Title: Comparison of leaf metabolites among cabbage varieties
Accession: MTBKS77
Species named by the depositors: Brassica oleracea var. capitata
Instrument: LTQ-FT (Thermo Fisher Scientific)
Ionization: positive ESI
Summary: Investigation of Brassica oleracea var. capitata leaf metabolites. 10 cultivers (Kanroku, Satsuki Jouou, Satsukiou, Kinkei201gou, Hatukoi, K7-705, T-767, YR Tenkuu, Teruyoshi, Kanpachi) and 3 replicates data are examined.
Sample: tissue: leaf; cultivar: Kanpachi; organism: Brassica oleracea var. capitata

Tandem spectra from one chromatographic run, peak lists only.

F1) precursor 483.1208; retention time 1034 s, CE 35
464.8885	100
465.8726	49
321.0650	34
402.1815	30
351.1251	27
442.0110	15
335.3172	14
459.0738	12
333.0869	11
447.3892	10
429.1471	8
318.0813	7
293.1563	6
235.2689	5
359.7834	5
418.9463	5
265.2572	4
295.2250	4

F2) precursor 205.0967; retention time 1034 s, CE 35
188.0931	100

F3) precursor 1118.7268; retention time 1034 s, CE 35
1081.8015	100
1060.0553	99
665.4052	84
795.6846	73
613.7133	71
648.3669	37
895.6715	37
876.4865	36

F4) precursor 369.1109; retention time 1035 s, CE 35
207.0403	100
130.1022	4
174.1460	3
162.1477	2
249.0049	1
352.1879	1
189.0750	1
309.2164	1

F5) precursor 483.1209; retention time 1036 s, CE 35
321.1432	100
290.8336	96
399.3193	96
368.9293	89
417.9904	81
354.9167	80
448.4654	53
382.3921	50
429.4292	40
457.9209	26
441.9037	22
170.9949	20
190.1861	20
364.4244	17
447.4604	15
354.0824	13
466.2625	13
319.8789	11
266.2450	10
397.1649	10

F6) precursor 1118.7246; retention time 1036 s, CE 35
1035.8804	100
1065.5499	79
905.4955	24
1060.2366	13
833.5826	10
540.1180	10

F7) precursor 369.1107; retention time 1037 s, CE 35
207.0780	100
130.1709	5
162.1117	2
189.1810	1
249.1073	1

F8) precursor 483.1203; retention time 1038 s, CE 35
465.2025	100
466.0418	29
321.1897	29
429.8029	27
320.1973	23
368.7585	20
399.3958	17
442.2954	17
323.1570	14
387.4788	12
403.0164	9
230.9534	8
363.2167	8
283.1792	7
454.0559	6
246.1930	6
143.0319	6
453.3509	5
354.1347	3
419.1827	3
187.9326	3
332.0519	3

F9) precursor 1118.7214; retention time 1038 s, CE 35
1065.3163	100
941.3207	88
667.3254	50

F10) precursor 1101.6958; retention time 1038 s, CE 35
665.2510	100
1083.6246	32
647.2874	28
1043.3813	18
485.2043	16
607.3275	9
486.3128	8
892.4587	6
970.6335	6
339.1885	6
891.3947	6
988.4609	5
632.2516	4
372.2642	4
745.2585	3
598.1646	3
536.2972	3
1073.6670	3
637.3809	3
859.6327	2
422.1628	2
504.3918	2

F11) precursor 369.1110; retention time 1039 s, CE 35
207.0511	100
130.1414	5
174.1106	3
162.1064	2
249.0588	1
189.0853	1
352.0461	1

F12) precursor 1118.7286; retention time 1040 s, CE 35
1008.7689	100
1100.2815	80
667.3173	65
648.4874	47
766.0124	35
664.1694	23
828.2474	14

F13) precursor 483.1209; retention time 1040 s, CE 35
465.3033	100
321.1621	24
404.7882	16
466.3403	12
441.8574	10
221.2597	10
292.0851	8
421.4928	8
459.2891	7
320.1478	7
467.4285	7
423.9863	7
217.2432	6
354.2213	5
364.9752	4
446.4275	4
385.3069	4
315.8666	3
337.1357	3
464.3224	2
286.0638	2
369.2728	2

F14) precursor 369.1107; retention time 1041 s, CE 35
207.1175	100
249.1286	5
327.2479	5
352.1556	4
162.0425	3
310.2963	3
130.1063	2
351.2797	2
292.1586	2
315.3022	2
174.0070	2
333.1352	1

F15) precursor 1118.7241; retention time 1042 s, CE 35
977.2921	100
845.4633	68
596.2470	38
609.5181	35
1020.8160	19
926.0546	9

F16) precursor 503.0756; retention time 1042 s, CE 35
374.0060	100
306.0866	37
231.0945	34
288.1199	19
198.0600	12
310.0959	7
211.0452	7
308.1940	3
484.9656	3
340.0395	3
177.1360	2
229.8736	2
438.9921	2
427.8378	1
274.1400	1
257.2089	1
166.0212	1
185.1657	1
256.0538	1

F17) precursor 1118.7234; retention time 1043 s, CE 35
668.5288	100
1083.4437	61
652.4841	35

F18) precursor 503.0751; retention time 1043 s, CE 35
373.9257	100
306.1113	35
231.0432	29
288.1561	19
198.0178	11
211.1121	7
310.1028	6
484.9814	4
340.0370	2
177.0133	2
439.0798	2
308.1788	1
256.2322	1
427.9190	1
166.0789	1
185.2305	1
274.2230	1
229.8574	1
356.0688	1

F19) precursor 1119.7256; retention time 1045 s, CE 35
782.4902	100
811.2661	83
1102.1121	67

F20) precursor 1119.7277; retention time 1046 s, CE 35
606.8967	100
939.3235	71
762.9341	56
1105.5662	39

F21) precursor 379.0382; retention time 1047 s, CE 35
310.9428	100
309.9835	29

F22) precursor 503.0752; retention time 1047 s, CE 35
373.9701	100
306.1748	41
231.0793	33
288.1531	14
198.0209	10
310.0300	6
211.0608	5
484.9251	3
308.0455	2
176.9999	2
340.0824	2
427.9253	1
165.9536	1
229.8846	1
277.0169	1
439.0165	1

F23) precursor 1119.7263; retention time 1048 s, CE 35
1037.4565	100
1078.2439	53
939.3022	26

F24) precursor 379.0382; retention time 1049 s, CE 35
310.9514	100
310.0312	44

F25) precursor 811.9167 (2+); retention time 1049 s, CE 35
736.7629	100
737.5272	55
680.2525	47
681.0278	28
788.5519	28
1165.5461	20
666.5115	14
722.7592	11
793.9969	11
1166.5272	10
802.1711	8
1164.5552	8
723.5792	7
1065.5038	7
728.2487	7
1066.5371	6
1222.5906	6
789.4969	4
793.3261	4
1223.5981	4
995.5507	3
665.7804	3

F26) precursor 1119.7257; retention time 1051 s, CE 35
870.0298	100
753.8300	92
1091.3330	35
881.7988	24
851.2139	15

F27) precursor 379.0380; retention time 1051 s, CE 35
310.9801	100
310.0037	30

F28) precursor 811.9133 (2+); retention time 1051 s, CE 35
737.1612	100
680.2781	38
788.5665	22
681.0361	18
1165.6411	16
736.3857	16
666.2469	10
722.7869	10
794.0854	7
1222.6394	7
1066.5460	6
667.0219	6
1166.6610	6
1164.5536	6
802.3974	6
723.5497	5
728.1852	4
793.4478	4
1065.4858	4
995.5312	3
1223.5610	3
789.5723	3

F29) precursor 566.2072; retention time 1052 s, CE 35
225.1199	100
207.2330	27
486.5093	27
547.8973	20
324.9806	16
557.0310	16
548.7145	15
538.2255	14
289.1039	11
368.8219	11
505.4257	10
474.2365	8
389.2559	8
395.9632	8
534.5010	7
485.3796	6
530.7054	5
447.0910	5
258.1494	4
404.3513	4
441.3273	4
518.2458	4

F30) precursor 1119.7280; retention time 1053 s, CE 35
818.9637	100
1039.8799	68
1091.8218	41
486.3044	31
1101.5005	25
1057.1573	19

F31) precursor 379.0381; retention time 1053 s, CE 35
310.9309	100
309.9946	35

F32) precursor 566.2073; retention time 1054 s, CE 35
225.1990	100
548.2872	43
386.9304	20
486.3439	17
545.6369	15
436.9484	13
494.2828	13
548.9565	12
538.6040	11
323.3496	9
550.1953	7
318.2745	7
324.8722	7
281.3086	6
412.3154	6
307.9341	5
557.9995	5
380.2128	4
375.8749	4
512.8166	4
530.1465	2

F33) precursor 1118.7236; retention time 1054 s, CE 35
1100.5466	100

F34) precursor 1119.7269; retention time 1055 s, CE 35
1092.8279	100
981.9998	88
918.0511	62

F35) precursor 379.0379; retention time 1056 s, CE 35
311.0363	100
309.9987	31

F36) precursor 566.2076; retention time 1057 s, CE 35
225.2159	100
507.3537	51
207.1437	40
557.8417	26
354.2684	25
531.0915	24
486.3804	21
434.5074	21
466.1193	18
324.2513	10
345.9924	9
548.4594	8
536.2670	7
253.9871	6
447.1429	6
368.9726	5
522.9788	4

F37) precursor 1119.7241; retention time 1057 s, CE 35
781.4176	100
910.4651	70

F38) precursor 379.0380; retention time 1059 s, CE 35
310.9502	100
309.9051	33

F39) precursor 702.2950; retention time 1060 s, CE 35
219.1588	100
358.1202	63
685.3527	42
571.1473	30
521.9011	28
473.1166	19
514.1074	18
380.9469	18
684.0112	14
653.5222	10
457.9327	9
658.5986	7
236.9660	7
626.3821	7
509.1061	6
655.5230	6
442.2593	6
445.9301	6
666.0586	6
560.3253	5
617.4068	5
544.2828	5

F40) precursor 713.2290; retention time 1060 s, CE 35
582.3878	100
547.7784	79
384.2230	78
518.5541	52
638.7070	49
520.9267	48
476.9847	43
630.2103	39
472.3771	33
482.0130	29
551.3030	25
695.3083	23
449.2859	16
519.2858	10

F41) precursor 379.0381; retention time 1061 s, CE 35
310.9735	100
309.9904	32

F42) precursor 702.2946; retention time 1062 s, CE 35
219.1549	100
581.9929	29
667.6095	26
419.9757	23
603.2552	16
474.0668	16
651.3575	15
539.3350	13
685.3361	12
573.3261	12
540.1442	11
460.6728	9
438.2399	9
670.4440	8
236.9874	8
260.8629	6
397.2661	5
239.1313	5
684.4752	4
520.0815	4
503.3524	3
396.6540	3

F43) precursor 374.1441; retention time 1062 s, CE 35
195.0231	100
177.1396	40
212.1458	7
338.8929	5
145.1688	4
356.2300	3
317.1313	2
356.9275	1
258.9285	1
330.2410	1

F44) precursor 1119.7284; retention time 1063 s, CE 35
989.5879	100
968.2112	89
592.7084	66
965.3380	44
1086.8394	23
877.5360	23
1059.6831	18

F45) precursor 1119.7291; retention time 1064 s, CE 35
724.1996	100

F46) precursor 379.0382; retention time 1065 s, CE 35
310.9650	100
309.9859	31

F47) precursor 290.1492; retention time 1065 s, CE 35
272.1165	100
147.1276	11
144.1427	6
155.1923	5
254.1765	3
227.0237	3
173.1982	2

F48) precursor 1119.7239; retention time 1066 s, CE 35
1092.0509	100
810.9268	88
753.6458	75
1101.5603	67
1102.7280	58
463.3237	40
727.0052	33

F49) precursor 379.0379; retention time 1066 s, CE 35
310.9661	100
309.9291	29

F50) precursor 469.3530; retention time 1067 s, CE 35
410.0196	100
451.1430	99
433.3743	41
411.7652	37
225.1948	36
423.2581	23
261.1667	21
382.2296	18
401.7984	18
438.3828	16
452.1040	16
427.2466	15
195.1655	15
372.0294	14
393.9531	13
339.9168	13
353.1032	13
405.2718	12
323.7498	12
412.8796	12
369.8325	10
201.1678	9

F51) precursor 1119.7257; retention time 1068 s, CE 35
671.2443	100
727.9438	65
877.5889	52
1035.1143	40
973.0897	17

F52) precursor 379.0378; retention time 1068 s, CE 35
310.9804	100
309.9929	32

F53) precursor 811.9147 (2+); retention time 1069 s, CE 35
736.7769	100
737.5035	52
680.2594	51
680.9818	21
788.3944	20
1165.5630	19
723.0121	17
666.4941	12
789.1262	11
794.0946	10
802.1608	9
1066.5371	9
1166.5404	8
1222.6282	8
1164.4846	6
727.9892	6
793.3172	6
1065.5479	5
667.1390	5
665.8727	4
1221.6335	4
1223.6016	4

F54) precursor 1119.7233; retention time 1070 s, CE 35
909.2344	100
1097.6616	69
1084.4556	61
1102.8898	21

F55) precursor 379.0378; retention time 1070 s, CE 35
310.9536	100
310.0892	43

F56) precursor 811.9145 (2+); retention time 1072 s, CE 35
736.9911	100
680.2596	33
681.0456	17
1165.5454	14
788.3430	12
789.0851	9
722.8598	9
666.2215	9
793.6884	8
802.1989	7
1222.6031	6
737.9510	6
1066.5156	6
1166.6161	5
1164.4941	5
728.3122	5
723.5976	5
667.0358	5
794.5340	3
1221.7941	3
1065.4735	3
995.5728	3

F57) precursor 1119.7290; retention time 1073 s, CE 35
895.5002	100
683.5159	39
1049.5862	26
989.2135	23

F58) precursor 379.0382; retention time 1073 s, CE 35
310.9748	100
310.0242	36

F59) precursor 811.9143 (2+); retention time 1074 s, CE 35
736.7625	100
737.4813	82
680.2668	63
680.9979	33
1165.5874	25
788.2670	17
722.8480	16
794.1341	14
666.3309	11
788.8984	11
802.2336	10
1166.5400	10
1222.6060	10
667.0963	9
1066.4495	9
1164.5579	8
1065.4774	7
793.2123	6
723.6271	6
789.5767	6
728.4634	5
1067.2793	4

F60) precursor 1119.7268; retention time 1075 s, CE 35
1086.7721	100
921.4039	70
777.2637	51
1099.7954	31
833.4568	27
